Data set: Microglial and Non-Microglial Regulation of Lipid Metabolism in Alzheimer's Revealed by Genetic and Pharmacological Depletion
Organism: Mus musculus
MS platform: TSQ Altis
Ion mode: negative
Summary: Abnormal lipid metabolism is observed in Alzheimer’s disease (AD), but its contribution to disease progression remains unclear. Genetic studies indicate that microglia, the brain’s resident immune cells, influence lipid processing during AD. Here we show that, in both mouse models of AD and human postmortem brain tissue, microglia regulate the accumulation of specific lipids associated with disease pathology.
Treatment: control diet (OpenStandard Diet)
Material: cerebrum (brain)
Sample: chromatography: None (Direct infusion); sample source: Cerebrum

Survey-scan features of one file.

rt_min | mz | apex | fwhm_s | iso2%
0.22 | 944.0 | 6.0e4 | 9 | -
0.23 | 733.5 | 1.2e5 | 4 | -
0.23 | 575.7 | 1.2e5 | 12 | -
0.23 | 657.9 | 1.1e5 | 7 | -
0.23 | 902.3 | 1.1e5 | 6 | -
0.23 | 639.6 | 1.1e5 | 14 | -
0.23 | 503.1 | 1.0e5 | 13 | -
0.23 | 622.9 | 1.0e5 | 7 | -
0.23 | 713.1 | 9.2e4 | 7 | -
0.23 | 529.6 | 8.9e4 | 7 | -
0.23 | 664.0 | 8.8e4 | 13 | -
0.23 | 968.9 | 8.7e4 | 9 | -
0.23 | 531.5 | 8.6e4 | 5 | -
0.23 | 964.8 | 7.0e4 | 6 | -
0.23 | 934.4 | 6.7e4 | 4 | -
0.23 | 935.4 | 6.4e4 | 6 | -
0.23 | 781.0 | 1.3e5 | 5 | -
0.23 | 805.9 | 1.3e5 | 7 | -
0.23 | 903.4 | 1.3e5 | 4 | -
0.23 | 542.8 | 1.2e5 | 6 | -
0.23 | 925.3 | 1.1e5 | 7 | -
0.23 | 599.6 | 1.1e5 | 13 | -
0.23 | 584.9 | 1.1e5 | 10 | -
0.23 | 936.2 | 1.1e5 | 11 | -
0.23 | 654.5 | 1.0e5 | 5 | -
0.23 | 556.7 | 9.9e4 | 6 | -
0.23 | 665.6 | 9.8e4 | 13 | -
0.23 | 893.6 | 9.5e4 | 17 | -
0.23 | 975.9 | 9.2e4 | 4 | -
0.23 | 942.5 | 8.9e4 | 14 | -
0.23 | 612.6 | 8.8e4 | 9 | -
0.23 | 555.8 | 8.7e4 | 3 | -
0.23 | 754.2 | 8.2e4 | 5 | -
0.23 | 648.0 | 8.1e4 | 5 | -
0.23 | 690.0 | 7.7e4 | 16 | -
0.23 | 908.1 | 5.5e4 | 3 | -
0.24 | 742.8 | 1.8e5 | 4 | -
0.24 | 825.6 | 1.5e5 | 17 | -
0.24 | 671.8 | 1.4e5 | 5 | -
0.24 | 827.9 | 1.4e5 | 4 | -
0.24 | 674.6 | 1.2e5 | 10 | -
0.24 | 741.8 | 1.2e5 | 6 | -
0.24 | 615.8 | 1.2e5 | 6 | -
0.24 | 505.0 | 1.1e5 | 8 | -
0.24 | 661.1 | 1.1e5 | 8 | -
0.24 | 907.5 | 1.1e5 | 10 | -
0.24 | 731.7 | 1.0e5 | 11 | -
0.24 | 537.8 | 1.0e5 | 9 | -
0.24 | 898.5 | 9.3e4 | 5 | -
0.24 | 571.4 | 9.0e4 | 11 | -
0.24 | 535.7 | 8.8e4 | 6 | -
0.24 | 621.1 | 8.5e4 | 18 | -
0.24 | 661.9 | 8.0e4 | 5 | -
0.24 | 652.2 | 7.1e4 | 7 | -
0.24 | 512.2 | 7.0e4 | 9 | -
0.24 | 947.5 | 6.9e4 | 7 | -
0.24 | 517.6 | 6.8e4 | 13 | -
0.24 | 990.2 | 6.8e4 | 4 | -
0.24 | 956.8 | 6.0e4 | 5 | -
0.25 | 678.5 | 4.8e5 | 17 | -
0.25 | 787.6 | 1.8e5 | 15 | -
0.25 | 812.6 | 1.6e5 | 18 | -
0.25 | 752.9 | 1.6e5 | 5 | -
0.25 | 830.0 | 1.3e5 | 3 | -
0.25 | 660.4 | 1.2e5 | 7 | -
0.25 | 505.8 | 1.2e5 | 5 | -
0.25 | 619.1 | 1.1e5 | 10 | -
0.25 | 645.2 | 1.1e5 | 6 | -
0.25 | 900.3 | 1.1e5 | 6 | -
0.25 | 683.7 | 1.1e5 | 3 | -
0.25 | 501.7 | 8.7e4 | 4 | -
0.25 | 603.2 | 8.7e4 | 5 | -
0.25 | 874.5 | 7.2e4 | 7 | -
0.25 | 966.5 | 6.7e4 | 7 | -
0.25 | 985.0 | 6.5e4 | 6 | -
0.26 | 761.1 | 1.6e5 | 5 | -
0.26 | 620.7 | 1.3e5 | 7 | -
0.26 | 531.1 | 1.3e5 | 5 | -
0.26 | 989.8 | 1.2e5 | 5 | -
0.26 | 691.4 | 1.2e5 | 7 | -
0.26 | 668.8 | 1.1e5 | 7 | -
0.26 | 698.3 | 1.1e5 | 6 | -
0.26 | 621.6 | 1.1e5 | 5 | -
0.26 | 502.6 | 1.1e5 | 4 | -
0.26 | 685.7 | 1.1e5 | 5 | -
0.26 | 876.5 | 1.1e5 | 4 | -
0.26 | 616.8 | 1.1e5 | 14 | -
0.26 | 504.6 | 1.0e5 | 13 | -
0.26 | 676.5 | 9.8e4 | 15 | -
0.26 | 914.0 | 9.6e4 | 7 | -
0.26 | 624.1 | 8.9e4 | 8 | -
0.26 | 640.1 | 8.8e4 | 10 | -
0.26 | 580.5 | 8.6e4 | 9 | -
0.26 | 929.8 | 8.4e4 | 6 | -
0.26 | 707.1 | 8.0e4 | 4 | -
0.26 | 531.8 | 7.7e4 | 9 | -
0.26 | 979.4 | 7.5e4 | 6 | -
0.26 | 984.3 | 6.3e4 | 7 | -
0.26 | 852.9 | 5.8e4 | 4 | -
0.26 | 919.4 | 5.8e4 | 9 | -
0.26 | 982.5 | 5.5e4 | 4 | -
0.27 | 743.4 | 1.8e5 | 7 | -
0.27 | 627.5 | 1.6e5 | 5 | -
0.27 | 713.4 | 1.5e5 | 6 | -
0.27 | 734.6 | 1.3e5 | 9 | -
0.27 | 643.2 | 1.3e5 | 12 | -
0.27 | 691.9 | 1.1e5 | 11 | -
0.27 | 657.1 | 1.1e5 | 6 | -
0.27 | 971.0 | 1.0e5 | 2 | -
0.27 | 572.0 | 9.8e4 | 2 | -
0.27 | 663.5 | 9.6e4 | 4 | -
0.27 | 579.2 | 9.4e4 | 7 | -
0.27 | 923.1 | 9.1e4 | 8 | -
0.27 | 583.7 | 9.0e4 | 3 | -
0.27 | 582.9 | 8.7e4 | 6 | -
0.27 | 550.4 | 8.6e4 | 4 | -
0.27 | 997.8 | 7.6e4 | 11 | -
0.27 | 541.7 | 7.5e4 | 7 | -
0.27 | 515.5 | 6.0e4 | 5 | -
0.27 | 992.4 | 5.0e4 | 4 | -
0.28 | 817.6 | 1.8e5 | 20 | -
0.28 | 854.8 | 1.4e5 | 6 | -
0.28 | 866.5 | 1.3e5 | 5 | -
0.28 | 904.7 | 1.1e5 | 23 | -
0.28 | 635.2 | 1.1e5 | 6 | -
0.28 | 641.1 | 1.0e5 | 5 | -
0.28 | 705.3 | 1.0e5 | 10 | -
0.28 | 610.0 | 1.0e5 | 13 | -
0.28 | 547.1 | 1.0e5 | 5 | -
0.28 | 813.2 | 1.0e5 | 6 | -
0.28 | 569.7 | 9.7e4 | 6 | -
0.28 | 697.7 | 9.4e4 | 17 | -
0.28 | 656.3 | 8.8e4 | 4 | -
0.28 | 924.2 | 8.6e4 | 16 | -
0.28 | 957.3 | 8.2e4 | 3 | -
0.28 | 940.9 | 7.9e4 | 6 | -
0.28 | 612.1 | 7.7e4 | 3 | -
0.28 | 951.9 | 7.2e4 | 3 | -
0.28 | 986.3 | 6.7e4 | 5 | -
0.28 | 668.0 | 6.3e4 | 6 | -
0.28 | 988.3 | 5.6e4 | 4 | -
0.28 | 906.7 | 1.7e5 | 13 | -
0.28 | 721.9 | 1.4e5 | 4 | -
0.28 | 614.7 | 1.2e5 | 19 | -
0.28 | 681.5 | 1.2e5 | 15 | -
0.28 | 876.8 | 1.2e5 | 3 | -
0.28 | 539.7 | 1.2e5 | 7 | -
0.28 | 650.7 | 1.1e5 | 5 | -
0.28 | 941.8 | 1.1e5 | 15 | -
0.28 | 954.5 | 1.0e5 | 5 | -
0.28 | 625.3 | 1.0e5 | 3 | -
0.28 | 552.7 | 1.0e5 | 7 | -
0.28 | 651.6 | 1.0e5 | 15 | -
0.28 | 869.6 | 9.4e4 | 12 | -
0.28 | 917.8 | 9.1e4 | 7 | -
0.28 | 545.0 | 9.0e4 | 9 | -
0.28 | 523.4 | 8.8e4 | 4 | -
0.28 | 899.5 | 8.8e4 | 12 | -
0.28 | 971.5 | 8.6e4 | 4 | -
0.28 | 664.5 | 8.5e4 | 7 | -
0.28 | 982.2 | 8.5e4 | 3 | -
0.28 | 544.1 | 8.2e4 | 5 | -
0.28 | 608.8 | 7.9e4 | 5 | -
0.28 | 598.1 | 7.0e4 | 4 | -
0.28 | 553.6 | 7.0e4 | 14 | -
0.28 | 649.5 | 6.7e4 | 3 | -
0.28 | 900.9 | 6.6e4 | 12 | -
0.28 | 961.6 | 6.0e4 | 8 | -
0.29 | 731.4 | 1.3e5 | 9 | -
0.29 | 831.8 | 1.2e5 | 4 | -
0.29 | 799.9 | 1.1e5 | 7 | -
0.29 | 557.8 | 1.1e5 | 5 | -
0.29 | 593.6 | 1.0e5 | 9 | -
0.29 | 585.7 | 1.0e5 | 9 | -
0.29 | 653.6 | 9.9e4 | 7 | -
0.29 | 975.2 | 9.7e4 | 4 | -
0.29 | 996.2 | 8.7e4 | 2 | -
0.29 | 616.2 | 8.6e4 | 5 | -
0.29 | 960.2 | 8.6e4 | 8 | -
0.29 | 949.7 | 8.3e4 | 13 | -
0.29 | 646.4 | 8.0e4 | 8 | -
0.29 | 896.5 | 7.8e4 | 10 | -
0.29 | 875.9 | 7.7e4 | 3 | -
0.29 | 939.2 | 7.7e4 | 11 | -
0.29 | 936.5 | 7.4e4 | 4 | -
0.29 | 937.0 | 7.4e4 | 12 | -
0.29 | 595.5 | 7.2e4 | 11 | -
0.29 | 982.8 | 6.7e4 | 14 | -
0.29 | 635.8 | 6.7e4 | 8 | -
0.29 | 552.2 | 6.2e4 | 3 | -
0.29 | 995.4 | 6.2e4 | 6 | -
0.29 | 981.8 | 5.6e4 | 8 | -
0.30 | 849.7 | 2.2e5 | 16 | -
0.30 | 507.3 | 1.1e5 | 5 | -
0.30 | 859.7 | 1.1e5 | 10 | -
0.30 | 620.2 | 7.8e4 | 10 | -
0.30 | 881.0 | 7.6e4 | 4 | -
0.30 | 895.8 | 7.3e4 | 10 | -
0.30 | 894.1 | 6.7e4 | 5 | -
0.30 | 853.9 | 6.6e4 | 12 | -
0.30 | 548.1 | 5.7e4 | 4 | -
0.31 | 764.6 | 8.9e5 | 11 | -
0.31 | 888.7 | 5.9e5 | 19 | -
0.31 | 688.5 | 3.5e5 | 11 | -
0.31 | 808.6 | 2.9e5 | 14 | -
0.31 | 890.7 | 2.9e5 | 10 | -
0.31 | 685.5 | 2.5e5 | 12 | -
0.31 | 739.5 | 2.4e5 | 12 | -
0.31 | 887.6 | 2.4e5 | 17 | -
0.31 | 865.6 | 1.9e5 | 21 | -
0.31 | 784.6 | 1.9e5 | 18 | -
0.31 | 805.6 | 1.4e5 | 14 | -
0.31 | 602.7 | 1.4e5 | 5 | -
0.31 | 815.6 | 1.3e5 | 13 | -
0.31 | 783.3 | 1.2e5 | 6 | -
0.31 | 715.0 | 1.1e5 | 12 | -
0.31 | 618.2 | 9.1e4 | 7 | -
0.31 | 871.7 | 8.3e4 | 17 | -
0.31 | 520.1 | 7.9e4 | 17 | -
0.31 | 673.0 | 7.5e4 | 3 | -
0.31 | 907.8 | 7.0e4 | 4 | -
0.31 | 922.6 | 6.1e4 | 2 | -
0.31 | 632.2 | 5.4e4 | 10 | -
0.31 | 992.1 | 5.3e4 | 5 | -
0.32 | 794.6 | 9.9e5 | 12 | -
0.32 | 778.6 | 8.8e5 | 11 | -
0.32 | 754.6 | 6.0e5 | 11 | -
0.32 | 722.6 | 4.1e5 | 11 | -
0.32 | 718.6 | 1.9e5 | 12 | -
0.32 | 847.6 | 1.8e5 | 16 | -
0.32 | 516.9 | 9.7e4 | 7 | -
0.32 | 873.1 | 8.8e4 | 12 | -
0.32 | 608.2 | 8.4e4 | 9 | -
0.32 | 705.0 | 8.2e4 | 12 | -
0.32 | 613.1 | 7.8e4 | 3 | -
0.32 | 554.3 | 6.1e4 | 7 | -
0.33 | 772.6 | 8.6e5 | 11 | -
0.33 | 768.6 | 7.8e5 | 12 | -
0.33 | 810.6 | 3.6e5 | 11 | -
0.33 | 717.6 | 1.9e5 | 12 | -
0.33 | 884.6 | 1.5e5 | 19 | -
0.33 | 561.9 | 9.5e4 | 5 | -
0.33 | 526.0 | 7.7e4 | 5 | -
0.33 | 630.4 | 5.9e4 | 11 | -
0.33 | 999.0 | 3.2e4 | 6 | -
0.33 | 766.6 | 2.9e6 | 11 | -
0.33 | 762.5 | 1.4e6 | 11 | -
0.33 | 700.6 | 6.4e5 | 11 | -
0.33 | 749.6 | 5.7e5 | 11 | -
0.33 | 752.6 | 3.5e5 | 11 | -
0.33 | 591.4 | 1.6e5 | 9 | -
0.33 | 506.2 | 9.9e4 | 8 | -
0.33 | 597.8 | 7.4e4 | 6 | -
0.33 | 912.8 | 5.9e4 | 8 | -
0.33 | 538.2 | 4.6e4 | 3 | -
0.34 | 686.5 | 3.5e6 | 11 | -
0.34 | 776.6 | 9.4e5 | 11 | -
0.34 | 744.6 | 8.1e5 | 11 | -
0.34 | 727.6 | 6.1e5 | 11 | -
0.34 | 729.6 | 4.5e5 | 11 | -
0.34 | 724.5 | 3.2e5 | 11 | -
0.34 | 797.6 | 3.1e5 | 13 | -
0.34 | 723.5 | 2.5e5 | 13 | -
0.34 | 842.6 | 2.3e5 | 13 | -
0.34 | 806.6 | 2.0e5 | 11 | -
0.34 | 758.7 | 1.8e5 | 9 | -
0.34 | 783.7 | 1.6e5 | 8 | -
0.34 | 867.7 | 1.2e5 | 6 | -
0.34 | 662.9 | 9.2e4 | 10 | -
0.34 | 596.5 | 8.1e4 | 6 | -
0.34 | 656.8 | 8.0e4 | 5 | -
0.34 | 830.3 | 7.3e4 | 3 | -
0.34 | 521.3 | 6.4e4 | 3 | -
0.34 | 898.3 | 5.8e4 | 3 | -
0.34 | 953.9 | 5.4e4 | 7 | -
0.34 | 571.9 | 5.2e4 | 3 | -
0.34 | 920.2 | 4.5e4 | 3 | -
0.34 | 988.1 | 3.3e4 | 3 | -
0.34 | 932.0 | 2.9e4 | 6 | -
0.35 | 790.6 | 4.0e6 | 11 | -
0.35 | 885.6 | 1.3e6 | 11 | -
0.35 | 773.6 | 6.0e5 | 11 | -
0.35 | 742.6 | 5.7e5 | 11 | -
0.35 | 789.6 | 4.8e5 | 13 | -
0.35 | 693.5 | 3.2e5 | 16 | -
0.35 | 837.6 | 2.1e5 | 16 | -
0.35 | 821.6 | 1.8e5 | 13 | -
0.35 | 736.6 | 1.6e5 | 6 | -
0.35 | 782.6 | 1.4e5 | 11 | -
0.35 | 620.0 | 1.0e5 | 3 | -
0.35 | 522.2 | 7.8e4 | 3 | -
0.35 | 669.1 | 7.4e4 | 9 | -
0.35 | 734.2 | 6.5e4 | 5 | -
0.35 | 594.3 | 6.2e4 | 4 | -
0.35 | 899.0 | 5.4e4 | 9 | -
0.35 | 518.2 | 4.9e4 | 4 | -
0.35 | 997.7 | 4.2e4 | 2 | -
0.35 | 915.8 | 3.5e4 | 3 | -
0.36 | 747.6 | 9.2e5 | 11 | -
0.36 | 765.6 | 4.4e5 | 11 | -
0.36 | 816.6 | 2.4e5 | 18 | -
0.36 | 858.6 | 2.2e5 | 8 | -
0.36 | 891.7 | 1.3e5 | 18 | -
0.36 | 719.5 | 1.2e5 | 12 | -
0.36 | 626.8 | 8.2e4 | 5 | -
0.36 | 585.3 | 6.5e4 | 8 | -
0.36 | 981.5 | 3.8e4 | 3 | -
0.37 | 726.6 | 1.2e6 | 11 | -
0.37 | 748.6 | 1.2e6 | 11 | -
0.37 | 740.6 | 2.0e5 | 14 | -
0.37 | 675.7 | 9.9e4 | 7 | -
0.37 | 500.4 | 9.3e4 | 11 | -
0.37 | 782.0 | 9.0e4 | 5 | -
0.37 | 704.0 | 8.6e4 | 6 | -
0.37 | 677.7 | 8.1e4 | 9 | -
0.37 | 670.9 | 7.7e4 | 4 | -
0.37 | 929.1 | 6.6e4 | 3 | -
0.37 | 644.9 | 6.0e4 | 5 | -
0.37 | 990.9 | 5.2e4 | 6 | -
0.37 | 549.2 | 4.5e4 | 6 | -
0.37 | 979.7 | 3.1e4 | 2 | -
0.38 | 767.6 | 1.4e6 | 12 | -
0.38 | 795.6 | 5.0e5 | 14 | -
0.38 | 756.6 | 3.4e5 | 12 | -
0.38 | 809.6 | 2.7e5 | 11 | -
0.38 | 857.6 | 2.4e5 | 14 | -
0.38 | 732.6 | 1.1e5 | 8 | -
0.38 | 629.2 | 1.0e5 | 12 | -
0.38 | 526.7 | 7.2e4 | 3 | -
0.38 | 899.7 | 5.5e4 | 8 | -
0.38 | 701.6 | 3.3e5 | 11 | -
0.38 | 524.2 | 1.5e5 | 11 | -
0.38 | 813.7 | 1.2e5 | 9 | -
0.38 | 570.3 | 8.8e4 | 9 | -
0.38 | 713.0 | 8.5e4 | 6 | -
0.38 | 627.6 | 7.6e4 | 3 | -
0.38 | 828.7 | 7.5e4 | 3 | -
0.38 | 575.2 | 6.5e4 | 12 | -
0.38 | 691.1 | 6.5e4 | 6 | -
0.38 | 604.1 | 5.9e4 | 6 | -
0.38 | 962.7 | 5.6e4 | 9 | -
0.38 | 986.9 | 5.3e4 | 5 | -
0.38 | 916.3 | 4.6e4 | 7 | -
0.38 | 945.6 | 3.4e4 | 4 | -
0.39 | 687.5 | 1.5e6 | 11 | -
0.39 | 750.6 | 1.4e6 | 11 | -
0.39 | 886.6 | 7.1e5 | 11 | -
0.39 | 684.5 | 4.7e5 | 11 | -
0.39 | 716.6 | 4.2e5 | 11 | -
0.39 | 753.6 | 2.8e5 | 11 | -
0.39 | 504.2 | 9.2e4 | 8 | -
0.39 | 910.6 | 8.9e4 | 7 | -
0.39 | 529.6 | 7.1e4 | 4 | -
0.39 | 620.8 | 6.8e4 | 5 | -
0.39 | 553.9 | 6.6e4 | 7 | -
0.39 | 660.8 | 6.3e4 | 7 | -
0.39 | 572.4 | 6.2e4 | 11 | -
0.39 | 921.1 | 5.6e4 | 4 | -
0.39 | 669.9 | 5.6e4 | 5 | -
0.39 | 945.3 | 2.4e4 | 4 | -
0.40 | 746.6 | 1.7e6 | 11 | -
0.40 | 728.6 | 1.0e6 | 11 | -
0.40 | 755.6 | 2.6e5 | 12 | -
0.40 | 600.6 | 2.4e5 | 15 | -
0.40 | 881.5 | 1.2e5 | 6 | -
0.40 | 815.0 | 8.9e4 | 4 | -
0.40 | 642.0 | 7.6e4 | 5 | -
0.40 | 948.6 | 7.1e4 | 2 | -
0.40 | 917.2 | 6.9e4 | 4 | -
0.40 | 629.5 | 6.9e4 | 3 | -
0.40 | 566.0 | 5.2e4 | 11 | -
0.40 | 557.8 | 5.2e4 | 3 | -
0.40 | 546.1 | 4.8e4 | 4 | -
0.40 | 957.0 | 4.8e4 | 5 | -
0.40 | 896.9 | 4.2e4 | 5 | -
0.41 | 774.6 | 2.3e6 | 11 | -
0.41 | 791.6 | 2.1e6 | 11 | 15
0.41 | 807.6 | 2.1e5 | 11 | -
0.41 | 586.4 | 1.4e5 | 13 | -
0.41 | 800.6 | 1.4e5 | 11 | -
0.41 | 733.7 | 9.2e4 | 5 | -
0.41 | 698.2 | 9.1e4 | 4 | -
0.41 | 880.6 | 7.4e4 | 10 | -
0.41 | 606.8 | 6.0e4 | 6 | -
0.41 | 853.1 | 5.8e4 | 5 | -
0.41 | 935.4 | 3.4e4 | 5 | -
0.42 | 788.6 | 8.4e5 | 13 | -
0.42 | 840.6 | 8.1e5 | 11 | -
0.42 | 796.6 | 5.0e5 | 11 | -
0.42 | 883.6 | 2.5e5 | 22 | -
0.42 | 811.6 | 1.8e5 | 12 | -
0.42 | 571.2 | 7.8e4 | 5 | -
0.42 | 534.2 | 7.6e4 | 3 | -
0.42 | 578.9 | 7.4e4 | 4 | -
0.42 | 589.3 | 7.2e4 | 6 | -
0.42 | 990.2 | 6.8e4 | 4 | -
0.42 | 562.3 | 6.5e4 | 6 | -
0.42 | 667.8 | 6.3e4 | 5 | -
0.42 | 548.0 | 6.1e4 | 6 | -
0.42 | 941.2 | 5.8e4 | 3 | -
